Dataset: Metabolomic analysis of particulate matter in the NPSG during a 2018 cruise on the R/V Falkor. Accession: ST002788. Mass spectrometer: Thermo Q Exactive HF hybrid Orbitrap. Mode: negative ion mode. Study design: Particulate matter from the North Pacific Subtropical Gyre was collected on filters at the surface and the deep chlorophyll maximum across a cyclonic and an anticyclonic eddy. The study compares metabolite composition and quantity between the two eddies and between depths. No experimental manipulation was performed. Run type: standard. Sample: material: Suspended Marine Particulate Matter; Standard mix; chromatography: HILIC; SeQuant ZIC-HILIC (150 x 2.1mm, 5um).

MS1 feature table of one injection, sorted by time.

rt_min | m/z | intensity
1.57 | 123.055 | 5.7e5
1.57 | 120.056 | 5.4e5
1.57 | 136.051 | 5.2e5
1.57 | 134.035 | 5.0e5
1.57 | 81.045 | 4.7e5
1.57 | 148.051 | 4.6e5
1.57 | 163.062 | 4.4e5
1.57 | 66.009 | 4.3e5
1.57 | 110.035 | 4.2e5
1.57 | 130.040 | 4.2e5
1.57 | 157.051 | 3.8e5
1.57 | 150.066 | 3.8e5
1.57 | 133.051 | 3.8e5
1.57 | 124.050 | 3.7e5
1.57 | 111.055 | 3.6e5
1.57 | 111.019 | 2.4e5
1.57 | 95.024 | 2.0e5
1.57 | 189.077 | 1.9e5
1.57 | 247.170 | 1.9e5
1.57 | 146.071 | 1.6e5
1.57 | 100.039 | 1.5e5
1.57 | 229.108 | 1.4e5
1.57 | 317.212 | 1.2e5
1.57 | 96.008 | 1.1e5
1.58 | 413.077 | 3.4e5
1.58 | 293.176 | 3.4e5
1.58 | 225.186 | 2.1e5
1.58 | 342.267 | 1.9e5
1.58 | 61.010 | 1.8e5
1.58 | 219.124 | 1.3e5
1.60 | 343.273 | 3.4e5
1.60 | 208.059 | 1.8e5
1.60 | 338.239 | 1.6e5
1.60 | 653.190 | 9.4e4
1.63 | 359.268 | 5.6e5
1.63 | 359.223 | 1.6e5
1.63 | 335.172 | 1.3e5
1.65 | 185.154 | 1.7e5
1.65 | 337.239 | 1.2e5
1.65 | 239.140 | 9.3e4
1.66 | 503.156 | 3.6e5
1.66 | 323.223 | 1.7e5
1.66 | 215.165 | 1.3e5
1.68 | 195.051 | 3.4e5
1.68 | 354.234 | 2.1e5
1.68 | 61.009 | 2.1e5
1.68 | 311.187 | 1.4e5
1.68 | 315.145 | 1.2e5
1.68 | 241.108 | 1.2e5
1.69 | 171.138 | 4.1e5
1.69 | 165.040 | 2.9e5
1.69 | 355.240 | 2.2e5
1.69 | 186.154 | 1.9e5
1.71 | 400.099 | 1.2e5
1.71 | 375.203 | 9.7e4
1.72 | 60.869 | 3.8e5
1.72 | 65.013 | 2.0e5
1.72 | 303.145 | 1.3e5
1.74 | 258.150 | 4.9e5
1.74 | 172.138 | 3.9e5
1.74 | 210.023 | 2.2e5
1.74 | 194.043 | 1.8e5
1.75 | 357.255 | 3.4e5
1.75 | 173.118 | 1.4e5
1.77 | 199.043 | 3.6e5
1.77 | 84.008 | 1.7e5
1.78 | 358.262 | 5.9e5
1.78 | 375.263 | 2.4e5
1.78 | 356.248 | 2.0e5
1.78 | 201.113 | 1.4e5
1.78 | 271.119 | 1.4e5
1.78 | 213.073 | 1.2e5
1.78 | 172.976 | 1.2e5
1.78 | 199.097 | 9.2e4
1.80 | 60.967 | 5.4e5
1.80 | 60.869 | 4.6e5
1.80 | 374.256 | 2.3e5
1.80 | 169.097 | 7.5e4
1.81 | 61.017 | 3.1e5
1.81 | 215.165 | 1.2e5
1.83 | 373.250 | 2.1e5
1.83 | 325.083 | 1.8e5
1.85 | 407.105 | 1.7e5
1.85 | 157.086 | 1.0e5
1.86 | 235.119 | 1.6e5
1.86 | 183.102 | 1.3e5
1.86 | 239.140 | 1.1e5
1.88 | 362.288 | 2.0e5
1.88 | 395.105 | 1.9e5
1.88 | 108.055 | 1.3e5
1.88 | 137.035 | 9.7e4
1.89 | 92.024 | 4.9e5
1.89 | 61.027 | 2.9e5
1.89 | 110.035 | 2.7e5
1.89 | 108.019 | 1.6e5
1.89 | 241.108 | 1.3e5
1.89 | 199.133 | 1.1e5
1.91 | 360.277 | 2.9e5
1.92 | 60.974 | 1.7e5
1.92 | 157.015 | 1.2e5
1.94 | 121.028 | 4.3e5
1.94 | 60.957 | 2.3e5
1.94 | 97.040 | 1.3e5
1.94 | 187.061 | 8.1e4
1.96 | 345.155 | 1.0e5
1.96 | 96.008 | 7.7e4
1.97 | 65.013 | 4.4e5
1.97 | 61.017 | 3.4e5
1.97 | 242.176 | 1.8e5
1.97 | 307.140 | 1.1e5
1.97 | 93.008 | 1.0e5
1.99 | 129.091 | 4.1e5
1.99 | 227.361 | 2.2e5
1.99 | 233.103 | 1.9e5
1.99 | 136.076 | 1.4e5
1.99 | 535.125 | 8.6e4
2.00 | 267.059 | 5.1e5
2.00 | 185.027 | 2.9e5
2.00 | 376.272 | 2.3e5
2.00 | 243.171 | 1.7e5
2.00 | 227.129 | 1.4e5
2.00 | 241.108 | 1.0e5
2.00 | 229.144 | 9.5e4
2.02 | 377.279 | 4.8e5
2.02 | 229.108 | 1.2e5
2.02 | 287.114 | 9.8e4
2.05 | 61.009 | 1.6e5
2.05 | 145.086 | 1.4e5
2.05 | 103.039 | 1.2e5
2.05 | 280.264 | 7.4e4
2.06 | 121.051 | 5.5e5
2.06 | 118.040 | 4.7e5
2.06 | 157.051 | 3.6e5
2.08 | 111.019 | 1.4e5
2.10 | 68.013 | 3.7e5
2.10 | 99.019 | 2.1e5
2.11 | 74.024 | 1.3e5
2.11 | 160.051 | 9.5e4
2.13 | 61.027 | 2.7e5
2.13 | 549.162 | 1.5e5
2.13 | 139.075 | 1.1e5
2.13 | 154.086 | 1.0e5
2.14 | 215.092 | 3.7e5
2.14 | 155.070 | 1.3e5
2.14 | 315.146 | 1.1e5
2.16 | 131.035 | 4.9e5
2.16 | 130.040 | 4.8e5
2.16 | 148.051 | 4.3e5
2.16 | 163.062 | 4.3e5
2.16 | 150.066 | 4.1e5
2.16 | 87.008 | 4.0e5
2.16 | 171.067 | 4.0e5
2.16 | 122.035 | 3.9e5
2.16 | 66.009 | 3.5e5
2.16 | 159.066 | 3.5e5
2.16 | 111.055 | 3.4e5
2.16 | 133.051 | 3.0e5
2.16 | 61.003 | 2.6e5
2.16 | 171.102 | 2.6e5
2.16 | 175.061 | 2.4e5
2.16 | 189.077 | 2.3e5
2.16 | 146.071 | 2.2e5
2.16 | 60.978 | 2.1e5
2.16 | 108.056 | 2.1e5
2.16 | 95.024 | 2.0e5
2.16 | 134.071 | 1.8e5
2.16 | 96.056 | 1.6e5
2.16 | 97.040 | 1.5e5
2.16 | 136.076 | 1.5e5
2.16 | 191.093 | 1.4e5
2.16 | 216.089 | 1.2e5
2.16 | 390.252 | 1.2e5
2.16 | 245.139 | 1.1e5
2.17 | 259.119 | 4.1e5
2.17 | 134.035 | 3.9e5
2.17 | 393.274 | 3.7e5
2.17 | 273.135 | 2.6e5
2.17 | 185.081 | 2.6e5
2.17 | 219.087 | 2.1e5
2.17 | 275.114 | 1.8e5
2.17 | 394.279 | 1.8e5
2.17 | 273.098 | 1.4e5
2.17 | 257.103 | 1.3e5
2.17 | 199.097 | 1.3e5
2.17 | 363.167 | 1.3e5
2.17 | 243.087 | 1.1e5
2.19 | 60.870 | 6.3e5
2.19 | 289.129 | 5.4e5
2.19 | 531.055 | 3.6e5
2.19 | 392.267 | 3.3e5
2.19 | 529.058 | 2.9e5
2.19 | 291.145 | 2.9e5
2.19 | 219.123 | 2.4e5
2.19 | 157.086 | 2.3e5
2.19 | 243.124 | 2.2e5
2.19 | 335.171 | 2.2e5
2.19 | 227.357 | 2.1e5
2.19 | 223.061 | 2.0e5
2.19 | 229.155 | 2.0e5
2.20 | 245.103 | 3.4e5
2.20 | 219.066 | 2.4e5
2.20 | 217.108 | 2.4e5
2.20 | 97.065 | 1.8e5
2.20 | 303.145 | 1.3e5
2.20 | 275.150 | 1.3e5
2.20 | 166.050 | 9.1e4
2.22 | 237.124 | 4.4e5
2.22 | 203.092 | 3.1e5
2.22 | 198.078 | 2.1e5
2.22 | 135.044 | 2.0e5
2.22 | 131.070 | 1.6e5
2.22 | 184.062 | 8.4e4
2.23 | 80.011 | 1.1e5
2.23 | 227.201 | 9.3e4
2.25 | 99.008 | 5.2e5
2.25 | 113.060 | 1.3e5
2.25 | 207.012 | 7.6e4
2.27 | 236.093 | 1.8e5
2.28 | 195.905 | 1.1e5
2.31 | 129.055 | 3.0e5
2.33 | 114.935 | 5.4e5
2.33 | 172.976 | 1.6e5
2.33 | 137.940 | 1.0e5
2.34 | 90.970 | 4.8e5
2.34 | 108.019 | 7.8e4
2.36 | 399.130 | 1.8e5
2.36 | 131.070 | 1.3e5
2.37 | 147.011 | 5.0e5
2.39 | 134.981 | 2.7e5
2.39 | 190.974 | 2.5e5
2.39 | 143.070 | 1.8e5
2.39 | 60.974 | 1.6e5
2.39 | 105.935 | 1.1e5
2.40 | 60.870 | 4.8e5
2.40 | 101.060 | 3.3e5
2.40 | 191.975 | 1.2e5
2.42 | 60.947 | 2.8e5
2.42 | 227.359 | 1.7e5
2.43 | 161.081 | 4.5e5
2.43 | 256.947 | 8.8e4
2.45 | 307.140 | 6.6e4
2.47 | 198.956 | 8.2e4
2.48 | 82.040 | 6.1e5
2.48 | 562.874 | 1.1e5
2.50 | 413.103 | 2.4e5
2.50 | 61.005 | 1.9e5
2.50 | 155.999 | 1.4e5
2.50 | 117.055 | 9.6e4
2.50 | 195.905 | 9.4e4
2.51 | 100.039 | 1.4e5
2.53 | 80.011 | 1.0e5
2.53 | 128.034 | 1.0e5
2.54 | 157.015 | 7.1e4
2.56 | 61.010 | 1.4e5
2.56 | 137.940 | 1.3e5
2.56 | 291.145 | 1.3e5
2.56 | 242.086 | 1.1e5
2.56 | 315.145 | 8.8e4
2.57 | 229.144 | 1.1e5
2.57 | 77.968 | 9.0e4
2.57 | 96.984 | 8.2e4
2.59 | 227.201 | 9.7e4
2.59 | 138.029 | 8.3e4
2.62 | 65.013 | 4.8e5
2.62 | 92.024 | 4.8e5
2.62 | 136.051 | 4.5e5
2.62 | 157.051 | 3.6e5
2.62 | 124.051 | 3.1e5
2.62 | 107.024 | 2.5e5
2.62 | 122.035 | 1.9e5
2.62 | 108.019 | 1.8e5
2.62 | 198.078 | 1.2e5
2.63 | 201.113 | 1.4e5
2.65 | 126.038 | 2.7e5
2.65 | 61.009 | 1.6e5
2.66 | 75.008 | 4.6e5
2.66 | 281.063 | 2.5e5
2.66 | 304.079 | 1.9e5
2.66 | 149.046 | 1.2e5
2.66 | 217.108 | 1.2e5
2.68 | 61.017 | 5.1e5
2.69 | 257.103 | 8.0e4
2.72 | 92.024 | 6.0e5
2.72 | 68.013 | 6.0e5
2.72 | 148.051 | 3.6e5
2.72 | 60.957 | 2.9e5
2.72 | 122.035 | 2.6e5
2.72 | 99.019 | 2.5e5
2.72 | 111.019 | 2.1e5
2.72 | 97.039 | 1.7e5
2.72 | 96.056 | 1.6e5
2.72 | 242.086 | 1.2e5
2.72 | 243.087 | 1.1e5
2.72 | 127.050 | 9.8e4
2.72 | 155.999 | 7.8e4
2.74 | 227.355 | 1.9e5
2.74 | 100.039 | 1.6e5
2.74 | 209.045 | 1.4e5
2.79 | 150.030 | 2.1e5
2.80 | 121.028 | 5.0e5
2.80 | 277.060 | 2.0e5
2.80 | 60.974 | 1.8e5
2.80 | 187.097 | 9.8e4
2.80 | 375.203 | 9.5e4
2.82 | 60.967 | 5.8e5
2.82 | 151.023 | 1.5e5
2.85 | 60.869 | 3.7e5
2.85 | 80.964 | 3.4e5
2.85 | 315.146 | 1.1e5
2.88 | 61.017 | 5.7e5
2.88 | 113.060 | 1.5e5
2.88 | 249.098 | 8.6e4
2.88 | 391.198 | 7.6e4
2.89 | 60.983 | 5.8e5
2.89 | 96.959 | 3.8e5
2.89 | 118.040 | 2.7e5
2.89 | 95.024 | 2.1e5
2.89 | 227.201 | 1.2e5
2.91 | 145.051 | 6.0e5
2.91 | 65.013 | 4.8e5
2.91 | 136.051 | 4.0e5
2.91 | 133.051 | 3.3e5
2.91 | 108.019 | 1.8e5
2.91 | 99.019 | 1.8e5
2.91 | 121.040 | 1.5e5
2.91 | 144.056 | 1.4e5
2.91 | 115.039 | 1.3e5
2.91 | 78.918 | 1.2e5
2.91 | 152.046 | 1.1e5
2.95 | 131.035 | 4.3e5
2.95 | 60.974 | 1.6e5
2.95 | 168.004 | 1.3e5
2.95 | 108.055 | 1.2e5
2.95 | 80.011 | 1.0e5
2.95 | 191.092 | 8.8e4
2.97 | 61.027 | 3.5e5
2.97 | 137.940 | 1.3e5
2.97 | 239.140 | 1.0e5
2.98 | 60.973 | 1.3e5
3.00 | 333.156 | 2.0e5
3.00 | 105.959 | 1.7e5
3.01 | 227.350 | 1.8e5
3.01 | 61.010 | 1.7e5
3.01 | 60.977 | 1.2e5
3.01 | 219.124 | 1.1e5
3.01 | 229.108 | 9.4e4
3.03 | 192.981 | 1.7e5
3.03 | 185.154 | 1.5e5
3.03 | 307.140 | 1.2e5
3.03 | 285.134 | 1.1e5
3.04 | 215.074 | 8.2e4
3.06 | 194.868 | 4.8e5
3.06 | 562.874 | 3.6e5
3.06 | 346.872 | 2.9e5
3.06 | 107.933 | 2.7e5
3.06 | 430.835 | 2.6e5
3.06 | 508.769 | 1.2e5
3.06 | 115.932 | 1.1e5
3.07 | 130.040 | 4.6e5
3.07 | 133.051 | 3.0e5
3.07 | 146.071 | 1.5e5
3.07 | 133.040 | 1.2e5
3.07 | 187.061 | 1.1e5
3.09 | 419.837 | 2.4e5
3.09 | 227.353 | 1.5e5
3.09 | 154.942 | 1.3e5
3.09 | 203.834 | 1.1e5
3.09 | 103.039 | 6.6e4
3.11 | 121.051 | 4.0e5
3.11 | 118.040 | 3.4e5
3.11 | 207.865 | 3.4e5
3.11 | 107.043 | 3.2e5
3.11 | 517.770 | 3.0e5
3.11 | 186.078 | 2.7e5
3.11 | 649.809 | 2.4e5
3.11 | 122.035 | 2.4e5
3.11 | 296.798 | 2.0e5
3.11 | 144.056 | 1.9e5
3.11 | 130.930 | 1.6e5
3.11 | 95.024 | 1.5e5
3.11 | 201.113 | 1.4e5
3.11 | 227.201 | 1.3e5
3.11 | 305.764 | 1.2e5
3.12 | 606.702 | 1.2e5
3.12 | 526.735 | 1.1e5
3.14 | 214.832 | 5.7e5
3.14 | 212.834 | 5.5e5
3.14 | 294.800 | 3.9e5
3.14 | 292.802 | 3.6e5
3.14 | 216.830 | 2.8e5
3.14 | 437.803 | 2.4e5
3.14 | 303.766 | 2.2e5
3.14 | 435.804 | 2.1e5
3.14 | 127.896 | 1.5e5
3.14 | 198.865 | 1.3e5
3.14 | 151.039 | 9.9e4
3.14 | 117.091 | 9.0e4
3.15 | 125.899 | 3.3e5
3.15 | 417.839 | 2.4e5
3.15 | 285.800 | 2.3e5
